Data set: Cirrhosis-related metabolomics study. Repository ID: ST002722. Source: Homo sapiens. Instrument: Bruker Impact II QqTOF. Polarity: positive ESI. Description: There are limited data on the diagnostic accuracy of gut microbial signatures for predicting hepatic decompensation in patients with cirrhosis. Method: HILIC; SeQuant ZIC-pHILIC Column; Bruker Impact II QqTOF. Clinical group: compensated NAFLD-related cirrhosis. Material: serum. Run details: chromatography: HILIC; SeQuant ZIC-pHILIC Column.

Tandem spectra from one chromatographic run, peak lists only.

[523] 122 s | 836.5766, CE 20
{836.5832[100.0];133.0860[18.6];89.0596[17.5];103.0754[14.7];145.1221[12.2];159.1376[11.1];147.1011[10.7];191.1273[10.7];834.5829[9.5];115.1120[8.0]}

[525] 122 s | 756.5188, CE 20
{756.5264[100.0];89.0598[51.6];133.0859[43.3];103.0759[37.6];147.1014[32.6];101.0960[25.4];145.1225[25.2];159.1378[18.3];115.1124[16.9];191.1275[16.4]}

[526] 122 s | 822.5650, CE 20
{822.5712[100.0];89.0594[31.1];133.0856[29.6];103.0756[26.1];820.5868[25.7];147.1016[20.4];145.1221[15.4];159.1371[15.4];115.1117[14.7];101.0957[13.4]}

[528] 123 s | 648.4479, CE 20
{646.4586[100.0];648.4514[72.9];133.0855[62.2];89.0594[57.1];103.0754[42.5];147.1012[38.6];177.1114[23.0];145.1221[22.7];191.1275[22.3];159.1376[20.4]}

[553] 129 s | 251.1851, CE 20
{101.0598[100.0];117.0910[78.9];95.0852[49.3];121.1009[37.2];167.0451[35.1];115.0751[32.6]}

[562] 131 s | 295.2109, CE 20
{103.0749[100.0];101.0598[81.8];89.0595[51.3];147.1021[43.1];157.0489[42.5];87.0434[37.0];117.0916[32.3];179.1431[32.1];277.2155[29.8];81.0697[27.7]}

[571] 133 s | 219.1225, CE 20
{113.0599[100.0]}

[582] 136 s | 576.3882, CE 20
{576.3965[100.0];89.0597[95.0];133.0855[89.3];103.0756[45.7];147.1011[34.0];574.3893[31.8];177.1115[22.5];559.3692[17.9];191.1273[17.3];103.0394[17.0]}

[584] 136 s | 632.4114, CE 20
{89.0598[100.0];133.0860[77.0];103.0753[54.6];147.1016[53.1];117.0543[27.1];177.1124[24.3];103.0388[23.5];191.1274[22.7];101.0965[18.6];161.1177[14.9]}

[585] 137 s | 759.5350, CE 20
{89.0595[100.0];133.0858[66.3];103.0755[61.4];147.1012[40.3];191.1268[27.7];759.5361[27.3];177.1116[22.4];159.1369[20.4];101.0596[19.2];161.1168[18.6]}

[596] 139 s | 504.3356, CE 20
{89.0597[100.0];133.0859[69.0];504.3387[61.5];502.3584[60.4];103.0759[47.5];147.1012[41.9];485.3317[37.2];487.3134[27.2];103.0393[16.6];177.1122[13.3]}

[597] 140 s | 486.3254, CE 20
{89.0596[100.0];133.0861[53.9];486.3266[50.2];103.0758[47.0];471.3181[44.4];147.1010[30.2];103.0394[22.8];117.0546[22.4];469.3019[14.4];101.0957[13.5]}

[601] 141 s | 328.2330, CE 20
{89.0597[100.0];311.2064[55.9];133.0862[50.0];103.0753[21.0];177.1124[19.3];147.1010[16.8];117.0914[10.5];191.1287[8.4];155.0696[6.4];312.2096[6.0]}

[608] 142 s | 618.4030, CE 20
{618.4089[100.0];89.0595[75.9];133.0855[57.8];117.0548[41.3];103.0389[39.0];103.0756[36.5];147.1007[29.1];177.1117[18.3];191.1279[17.2];161.0809[12.3]}

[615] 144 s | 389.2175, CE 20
{376.2589[100.0];257.1747[97.5];229.1433[88.7];89.0599[65.3];370.2527[46.1];187.0969[29.2];133.0853[25.0];357.1902[24.6];243.1569[21.7];103.0750[20.4]}

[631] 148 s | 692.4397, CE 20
{89.0596[100.0];133.0858[89.7];692.4429[86.7];103.0754[59.0];147.1011[49.7];690.4774[39.0];103.0392[31.7];177.1117[29.3];117.0547[25.7];191.1275[25.7]}

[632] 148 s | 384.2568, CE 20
{89.0596[100.0];369.2486[67.7];117.0547[66.6];103.0751[48.3];367.2311[41.7];131.0705[31.5];133.0848[29.5];147.1012[29.2];101.0957[18.2];384.2620[13.9]}

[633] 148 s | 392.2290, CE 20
{376.2594[100.0];229.1433[33.8];257.1743[25.4];377.2627[19.2];243.1581[10.7];187.0960[9.5];357.1905[8.8];230.1459[5.4];375.2042[4.8];215.1271[4.4]}

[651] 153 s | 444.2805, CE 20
{321.1005[100.0];89.0595[91.3];103.0389[83.9];133.0861[60.1];427.2546[55.7];100.1121[42.8];117.0549[38.1];347.0806[34.6];103.0756[34.5];444.2797[33.2]}

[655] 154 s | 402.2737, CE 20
{89.0598[100.0];103.0393[58.4];133.0863[55.9];117.0548[47.1];385.2445[45.6];383.2292[37.4];257.1741[36.5];402.2705[24.6];103.0758[19.0];87.0442[17.2]}

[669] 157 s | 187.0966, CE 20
{109.1009[100.0]}

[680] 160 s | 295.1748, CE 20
{103.0395[100.0];89.0596[70.8];101.0592[51.4]}

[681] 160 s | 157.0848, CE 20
{97.0651[100.0];67.0543[90.3];84.0813[85.6]}

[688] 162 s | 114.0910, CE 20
{114.0916[100.0];70.0650[29.2]}

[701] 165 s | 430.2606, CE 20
{89.0597[100.0];313.2726[80.9];103.0389[74.0];133.0867[58.2];415.2527[53.9];393.2429[47.6];119.0856[43.1];155.0105[42.9];430.2633[41.0];413.2366[35.4]}

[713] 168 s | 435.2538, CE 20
{229.1424[100.0];399.2380[66.0];257.1738[32.3];401.2166[32.0];337.2731[26.2];155.0103[22.2];339.2880[21.1];383.2090[16.1];417.2402[14.8]}

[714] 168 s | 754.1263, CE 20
{89.0598[100.0];133.0857[75.3];103.0755[68.5];147.1005[40.8];191.1270[37.6];177.1125[32.3];101.0955[29.1];87.0443[20.1];754.1320[17.9];87.0803[17.7]}

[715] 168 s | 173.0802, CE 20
{109.1016[100.0];67.0538[94.2]}

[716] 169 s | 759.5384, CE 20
{89.0594[100.0];133.0856[69.0];103.0758[50.7];147.1011[44.5];191.1279[29.8];101.0960[22.0];87.0448[21.3];101.0592[21.1];205.1419[20.8];87.0798[19.8]}

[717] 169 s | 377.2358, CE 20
{109.0658[100.0];107.0487[89.9];229.1425[89.6];155.1060[74.2];137.0969[56.1];377.2346[53.5];375.2174[52.5];173.1172[51.1];95.0851[47.8];79.0544[42.5]}

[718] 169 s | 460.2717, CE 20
{427.2684[100.0];257.1747[74.3];103.0382[33.5];445.2785[27.0];428.2734[22.4];171.1015[19.5];460.2726[18.3];89.0596[16.4];117.0547[14.2];133.0848[11.1]}

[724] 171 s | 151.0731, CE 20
{150.0901[100.0]}

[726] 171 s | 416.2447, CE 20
{103.0387[100.0];399.2221[69.9];117.0550[63.8];99.0436[61.6];119.0855[55.0];89.0596[51.1];257.1727[40.5];416.2471[32.6]}

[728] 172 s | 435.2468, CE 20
{229.1426[100.0];399.2373[53.7];337.2750[36.5];257.1719[30.8];155.0092[30.4];417.2454[30.0];339.2868[28.5];263.2366[23.7];401.2198[22.8];400.2402[19.6]}

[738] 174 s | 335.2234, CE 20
{301.1168[100.0];283.1062[67.4];255.1124[50.6];241.0950[49.0];302.1198[23.2];284.1111[18.3];256.1162[15.2];93.0712[14.9];101.0599[13.7]}

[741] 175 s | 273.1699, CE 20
{123.0806[100.0]}

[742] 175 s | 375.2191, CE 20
{109.0651[100.0];107.0489[59.6];229.1424[54.1];375.2175[49.2];81.0696[47.8];135.0437[40.4];91.0548[37.3];135.0808[36.2];161.0971[34.7]}

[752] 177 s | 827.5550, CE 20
{417.2401[100.0];89.0591[99.5];133.0864[96.1];103.0756[77.3];337.2740[72.3];419.2579[66.0];147.1012[58.1];827.5476[54.6];177.1129[40.4];87.0445[40.1]}

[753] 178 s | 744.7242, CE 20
{89.0599[100.0];133.0857[65.8];103.0749[50.5];147.1021[40.8];87.0436[23.0];301.1169[19.5];101.0957[19.4];191.1283[18.9];87.0808[17.8];177.1112[17.0]}

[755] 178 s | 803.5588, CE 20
{393.2413[100.0];89.0597[86.1];133.0858[76.4];313.2726[43.8];147.1013[41.7];103.0752[40.1];191.1263[31.4];301.1187[29.1];177.1115[28.9];115.1122[24.5]}

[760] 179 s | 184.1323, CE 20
{89.0593[100.0]}

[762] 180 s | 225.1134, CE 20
{114.0908[100.0]}

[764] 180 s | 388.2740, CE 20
{155.0696[100.0];137.0593[82.0];335.2228[80.6];317.2105[52.3];173.0810[45.7];109.0649[40.6];111.0444[39.7];81.0697[37.4];129.0550[28.3];299.2004[23.9]}

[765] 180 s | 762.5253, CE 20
{89.0598[100.0];133.0855[61.2];103.0757[41.5];177.1125[33.1];147.1010[30.2];301.1196[25.2];87.0805[22.4];191.1278[21.8];87.0440[19.7];101.0956[19.0]}

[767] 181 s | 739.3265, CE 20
{89.0598[100.0];133.0863[57.6];301.1182[47.3];103.0753[41.5];191.1281[30.5];147.1010[26.5];101.0609[19.4];87.0441[19.1];101.0963[17.5];177.1118[16.9]}

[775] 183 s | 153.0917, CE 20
{109.0767[100.0]}

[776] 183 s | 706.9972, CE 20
{89.0595[100.0];133.0856[47.1];103.0753[47.1];301.1175[31.9];147.1015[30.4];191.1272[23.2];101.0965[20.0];115.1116[15.0];145.1216[15.0];87.0444[14.8]}

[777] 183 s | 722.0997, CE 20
{89.0599[100.0];133.0859[56.1];103.0757[55.2];147.1004[51.5];177.1117[33.5];301.1186[28.1];333.1443[26.0];191.1268[24.3];205.1417[18.1];101.0956[17.9]}

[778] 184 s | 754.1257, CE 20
{89.0599[100.0];133.0860[63.8];147.1021[45.2];103.0757[44.4];191.1266[26.1];177.1127[25.7];159.1383[18.8];115.1120[17.8];145.1230[17.3];101.0956[16.3]}

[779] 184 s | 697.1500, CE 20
{89.0597[100.0];133.0858[59.6];147.1011[37.6];103.0759[33.6];301.1191[26.8];177.1109[22.3];87.0438[21.3];191.1257[20.0];101.0592[18.4];87.0809[17.2]}

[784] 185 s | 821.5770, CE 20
{89.0593[100.0];133.0853[98.7];147.1006[64.3];301.1156[59.6];101.0964[55.4];103.0752[54.6];191.1271[51.3];145.1219[40.6];177.1114[40.6];73.0280[39.8]}

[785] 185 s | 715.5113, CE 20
{89.0596[100.0];133.0862[63.5];103.0760[48.3];147.1018[28.9];177.1112[27.7];191.1270[24.7];205.1426[23.3];101.0963[20.0];87.0809[16.9];161.1163[16.8]}

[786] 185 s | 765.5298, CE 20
{89.0598[100.0];133.0854[81.7];103.0753[46.7];147.1014[41.0];87.0437[30.9];301.1196[29.0];87.0803[25.7];177.1124[25.5];191.1288[25.0];115.1116[23.7]}

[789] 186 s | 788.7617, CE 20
{89.0595[100.0];133.0858[88.0];103.0754[64.8];357.2792[57.8];147.1018[42.8];358.2817[41.0];87.0809[35.2];191.1273[33.0];177.1104[32.4];786.5941[27.1]}

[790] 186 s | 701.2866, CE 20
{89.0597[100.0];133.0861[79.6];103.0758[48.5];147.1013[41.4];191.1274[31.9];87.0435[20.3];177.1109[20.2];101.0598[19.8];205.1432[19.1];101.0965[18.9]}

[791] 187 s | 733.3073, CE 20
{89.0598[100.0];103.0751[70.7];301.1189[58.5];133.0860[49.8];147.1017[32.1];177.1119[27.5];101.0599[24.4];117.0915[23.5];101.0962[21.7];87.0439[21.1]}

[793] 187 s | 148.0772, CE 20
{133.0515[100.0]}

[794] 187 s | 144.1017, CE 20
{126.0912[100.0]}

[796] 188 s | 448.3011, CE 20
{448.3040[100.0];337.2739[97.9];430.2942[47.4];412.2850[40.3];309.2560[38.5];416.3152[37.8];413.2560[35.4];263.2358[34.4];355.2632[33.1]}

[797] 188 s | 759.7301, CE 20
{89.0599[100.0];133.0855[66.9];103.0751[49.9];301.1184[46.4];147.1012[41.0];177.1108[29.4];191.1276[27.1];87.0800[25.0];87.0437[24.1];159.1382[19.4]}

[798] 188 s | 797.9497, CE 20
{89.0596[100.0];133.0857[64.8];103.0756[51.5];147.1011[43.8];191.1263[29.2];301.1183[26.9];87.0806[26.6];87.0434[18.1];161.1173[18.0];129.0901[17.2]}

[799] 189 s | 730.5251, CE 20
{89.0596[100.0];133.0865[63.8];103.0754[41.0];177.1119[37.2];147.1023[31.8];191.1270[29.2];87.0810[16.8];159.1388[16.5];301.1164[16.4];73.0289[15.1]}

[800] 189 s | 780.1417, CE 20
{89.0599[100.0];133.0861[61.3];147.1012[61.2];103.0754[57.5];191.1269[29.3];115.1120[28.1];177.1132[26.5];301.1162[25.3];101.0590[21.2];129.0906[20.7]}

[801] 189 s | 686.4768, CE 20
{89.0600[100.0];103.0753[68.2];133.0860[51.7];147.1020[36.0];191.1274[35.9];177.1111[22.9];101.0592[20.0];87.0436[19.1];101.0964[18.9];205.1413[17.2]}

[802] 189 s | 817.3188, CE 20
{89.0594[100.0];133.0856[65.1];103.0760[61.9];147.1015[50.4];177.1112[25.3];191.1271[25.2];205.1438[23.2];301.1198[20.9]}

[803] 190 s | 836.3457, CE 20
{89.0597[100.0];103.0751[73.0];133.0859[61.3];147.1003[57.0];301.1175[40.3];191.1266[28.9];575.5068[28.7];448.3061[28.5];177.1103[25.7];145.1223[22.7]}

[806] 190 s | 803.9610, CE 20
{393.2414[100.0];89.0598[68.7];133.0862[67.1];313.2735[47.8];147.1015[45.9];103.0759[44.6];191.1270[34.6];394.2427[28.3];145.1219[23.7];101.0590[23.2]}

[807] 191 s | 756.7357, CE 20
{89.0598[100.0];133.0859[55.0];103.0754[50.1];147.1012[36.7];191.1272[27.4];301.1187[21.9];87.0439[20.1];177.1102[19.1];101.0598[18.6];87.0803[18.1]}

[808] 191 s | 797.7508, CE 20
{89.0598[100.0];103.0751[64.4];133.0857[54.5];191.1276[38.3];87.0802[38.0];147.1008[33.3];177.1113[31.4];301.1191[29.8];117.0913[24.2];161.1175[18.6]}

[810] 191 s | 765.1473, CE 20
{89.0597[100.0];133.0859[55.6];103.0755[47.0];147.1015[44.8];177.1129[29.5];333.1422[27.7];101.0959[20.3];357.2792[19.1];117.0892[18.7];101.0606[17.8]}

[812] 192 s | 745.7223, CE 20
{89.0599[100.0];103.0749[65.7];133.0862[65.5];147.1010[45.7];333.1432[40.6];191.1271[24.2];177.1120[20.6];301.1186[18.5];117.0897[18.0];101.0591[17.8]}

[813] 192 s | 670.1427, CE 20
{89.0596[100.0];133.0860[73.9];103.0755[56.2];147.1006[35.9];191.1278[29.7];301.1157[25.8];177.1120[24.5];87.0448[22.5]}

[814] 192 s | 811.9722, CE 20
{89.0595[100.0];133.0853[64.5];147.1015[50.9];333.1442[29.7];191.1259[29.4];103.0752[26.4];177.1094[25.0];101.0963[23.9];205.1414[23.6];115.1113[20.8]}

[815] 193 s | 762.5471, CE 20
{89.0595[100.0];133.0845[56.1];147.1011[45.8];103.0754[41.7];87.0801[22.3];191.1273[20.3];177.1119[20.1];301.1182[19.6];333.1436[19.4];101.0956[16.5]}

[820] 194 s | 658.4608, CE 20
{89.0604[100.0];133.0858[49.7];147.1013[43.2];103.0760[38.4];177.1126[31.1];87.0436[31.0]}

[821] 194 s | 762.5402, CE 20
{89.0594[100.0];133.0854[77.0];147.1015[45.5];103.0758[36.8];333.1431[27.2];177.1117[23.3];101.0961[21.3];87.0805[19.5];191.1278[19.4];145.1219[15.7]}

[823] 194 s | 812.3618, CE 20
{89.0597[100.0];133.0859[82.6];147.1020[73.1];103.0757[54.5];333.1461[52.8];101.0957[48.2];191.1272[41.4];159.1384[35.7];205.1424[29.8];145.1222[24.3]}

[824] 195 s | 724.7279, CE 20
{333.1444[100.0];89.0595[72.1];103.0752[40.9];133.0860[37.0];147.1009[28.9];177.1128[26.0];334.1476[25.2];315.1327[24.6];191.1276[19.9];101.0596[12.6]}

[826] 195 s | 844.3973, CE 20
{89.0594[100.0];133.0864[79.8];103.0751[67.5];147.1012[64.4];333.1426[54.8];191.1257[40.6];393.2398[40.1];159.1358[29.4];145.1216[27.7]}

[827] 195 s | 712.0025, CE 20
{89.0598[100.0];133.0862[67.2];103.0755[44.9];301.1158[41.4];147.1010[35.5];191.1265[33.0];177.1131[27.3];87.0444[24.5];101.0958[21.2];205.1446[21.1]}

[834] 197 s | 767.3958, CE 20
{333.1440[100.0];89.0599[18.7];334.1465[18.7];133.0858[16.1];103.0754[11.9];191.1278[9.0];147.1021[5.7];145.1229[4.4];101.0595[4.3];87.0440[4.2]}

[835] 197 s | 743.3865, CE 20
{333.1443[100.0];89.0599[25.9];334.1474[17.9];133.0858[13.6];103.0756[13.3];191.1276[5.8];87.0801[5.4];147.1015[5.4];87.0446[4.8];101.0598[4.7]}

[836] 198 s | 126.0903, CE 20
{126.0909[100.0];98.0601[78.1]}

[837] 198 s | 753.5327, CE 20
{89.0595[100.0];133.0855[68.4];103.0755[62.5];333.1454[30.1];87.0804[28.3];147.1015[22.7];101.0956[22.5];191.1283[22.1];87.0438[21.4];145.1220[19.7]}

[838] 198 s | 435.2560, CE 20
{229.1424[100.0];337.2720[94.4];155.0102[91.5];339.2873[73.5];399.2377[67.5];263.2382[61.3];417.2404[57.6];257.1766[51.9];98.9843[42.6];401.2137[42.0]}

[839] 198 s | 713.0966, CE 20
{89.0596[100.0];133.0862[53.0];147.1017[49.5];103.0752[42.6];333.1435[33.7];191.1271[33.1];301.1197[27.4];177.1119[21.6];101.0598[21.1];87.0805[20.7]}

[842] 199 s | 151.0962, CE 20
{89.0597[100.0]}

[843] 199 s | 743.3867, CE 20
{333.1447[100.0];334.1486[20.2];89.0596[13.7];133.0856[10.7];103.0752[8.1];147.1013[5.7];191.1277[4.9];177.1106[3.6];101.0601[3.4];101.0975[3.3]}

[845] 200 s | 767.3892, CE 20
{333.1445[100.0];334.1473[17.3];89.0601[11.8];133.0858[9.1];103.0751[6.5];147.1015[5.9];191.1268[4.2];177.1121[3.3];335.1493[3.1];101.0955[2.6]}

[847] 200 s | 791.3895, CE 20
{333.1444[100.0];89.0599[27.7];334.1471[17.9];133.0855[15.7];103.0759[12.3];147.1014[10.3];177.1120[8.4];117.0920[6.8];101.0594[5.6];131.1068[5.4]}

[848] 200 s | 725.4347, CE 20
{333.1441[100.0];89.0598[34.5];334.1492[18.6];103.0758[16.6];133.0859[14.9];315.1329[14.2];147.1014[8.6];87.0810[8.1];177.1125[7.8];205.1425[6.6]}

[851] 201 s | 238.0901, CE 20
{134.0968[100.0];238.0899[97.7];86.0056[32.6];88.0391[29.5]}

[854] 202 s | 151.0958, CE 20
{89.0593[100.0]}

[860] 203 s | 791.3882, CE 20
{333.1445[100.0];334.1480[24.9];89.0600[21.0];133.0859[10.3];103.0760[9.0];147.1015[7.8];191.1272[5.7];205.1422[4.4];145.1245[3.7];129.0920[3.5]}

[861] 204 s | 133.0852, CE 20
{86.0969[100.0]}

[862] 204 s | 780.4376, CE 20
{333.1442[100.0];89.0595[24.8];133.0854[21.5];334.1473[18.7];147.1020[16.3];103.0754[15.9];205.1444[8.9];87.0805[8.3];177.1115[6.8];780.4442[5.7]}

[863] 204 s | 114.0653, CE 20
{70.0651[100.0];114.0670[89.3]}

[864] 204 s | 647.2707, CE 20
{333.1445[100.0];89.0596[26.3];334.1481[26.0];133.0851[18.0];238.0890[16.7];315.1322[16.5];103.0763[16.0]}

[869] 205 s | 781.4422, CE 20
{333.1450[100.0];133.0859[22.9];334.1483[21.7];89.0598[18.6];103.0752[13.0];147.1019[9.8];191.1267[9.8];115.1126[7.3];87.0799[6.8];101.0602[6.1]}

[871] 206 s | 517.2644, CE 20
{333.1440[100.0];185.1279[72.2];464.2822[52.4];500.3054[21.8];334.1485[18.6];482.2924[12.8];465.2872[9.9]}

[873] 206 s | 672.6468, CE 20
{89.0601[100.0];133.0856[79.6];238.0885[61.0];103.0758[51.2];147.1001[48.5];333.1443[30.1];191.1273[29.5];177.1112[26.3];87.0795[22.6];159.1385[22.0]}

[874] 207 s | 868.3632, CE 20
{333.1446[100.0];89.0595[47.3];133.0854[29.0];147.1006[27.4];191.1281[22.0];583.2519[19.6];103.0751[18.9];417.2403[18.2];337.2722[16.0];117.0894[15.9]}

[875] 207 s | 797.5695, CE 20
{333.1443[100.0];89.0596[64.8];133.0858[46.2];334.1465[31.5];103.0759[31.1];147.1016[22.2];101.0957[15.6];191.1277[15.0];177.1119[14.7];205.1455[13.5]}

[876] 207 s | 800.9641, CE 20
{333.1450[100.0];89.0603[82.4];133.0857[53.9];103.0753[45.6];393.2395[37.0];147.1018[34.2];191.1268[30.7];334.1459[21.3];313.2728[21.0];177.1120[20.8]}

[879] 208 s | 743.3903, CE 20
{333.1442[100.0];334.1477[20.3];89.0593[10.1];103.0757[5.6];133.0853[4.5];147.1010[3.5];743.3917[3.0];335.1482[2.9];191.1278[2.7];205.1424[2.6]}

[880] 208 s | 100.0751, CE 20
{100.0757[100.0]}

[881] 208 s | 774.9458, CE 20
{333.1442[100.0];133.0863[73.6];89.0597[70.8];334.1471[47.9];103.0765[47.3];147.1015[39.9];191.1272[38.5];315.1366[29.0];177.1132[26.8];117.0897[21.1]}

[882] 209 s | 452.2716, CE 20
{337.2740[100.0];339.2888[59.5];155.0105[51.4];419.2552[38.9];417.2411[35.6];263.2367[29.9];173.0208[20.9];338.2750[15.2];340.2921[14.6];95.0849[14.5]}

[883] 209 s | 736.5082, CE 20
{333.1437[100.0];133.0869[98.4];89.0601[93.7];103.0761[57.9];147.1020[35.6];177.1117[27.8];301.1201[27.4];117.0911[27.1];191.1283[26.6];238.0911[24.4]}

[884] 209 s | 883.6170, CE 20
{448.3056[100.0];333.1435[43.1];89.0597[42.3];449.3096[37.1];603.5377[37.0];103.0759[32.8];625.5249[30.0];604.5435[24.4];147.1005[20.5];605.5377[20.3]}

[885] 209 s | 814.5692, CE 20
{333.1440[100.0];89.0600[30.7];133.0856[27.9];334.1468[20.3];103.0748[16.0];147.1022[13.8];87.0806[11.1];101.0960[9.3];73.0644[8.7];131.1065[8.5]}

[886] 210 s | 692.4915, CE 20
{89.0596[100.0];133.0856[67.6];103.0757[55.2];333.1426[44.8];177.1117[32.3];147.1015[31.5];191.1275[28.7];87.0443[24.1];238.0917[20.8];101.0592[20.3]}

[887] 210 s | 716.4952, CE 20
{89.0601[100.0];133.0858[69.7];333.1448[66.1];103.0756[42.6];147.1025[34.3];177.1116[22.0];87.0447[20.5];191.1253[18.3];334.1470[17.4];101.0955[15.3]}

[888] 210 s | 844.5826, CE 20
{333.1423[100.0];89.0595[74.1];133.0855[57.2];103.0749[39.4];147.1013[31.2];393.2418[30.9];185.1270[26.2];313.2730[24.9];87.0804[22.6];417.2393[21.0]}

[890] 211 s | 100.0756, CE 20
{100.0758[100.0]}

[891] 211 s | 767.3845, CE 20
{333.1439[100.0];334.1472[20.4];89.0597[7.4];103.0754[5.1];133.0863[4.9];335.1473[3.7];147.1016[3.1];767.3896[2.8];177.1119[2.6];191.1273[2.4]}

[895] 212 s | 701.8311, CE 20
{89.0599[100.0];133.0865[63.9];333.1449[58.4];103.0753[46.2];147.1006[37.0];238.0898[25.7];177.1130[20.8];87.0441[19.2];191.1278[16.1];205.1433[14.2]}

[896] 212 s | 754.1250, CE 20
{89.0594[100.0];133.0856[69.4];333.1435[65.6];103.0753[53.8];147.1024[38.0];117.0916[24.6];191.1271[23.4];87.0434[21.1];177.1111[20.9];87.0805[19.2]}
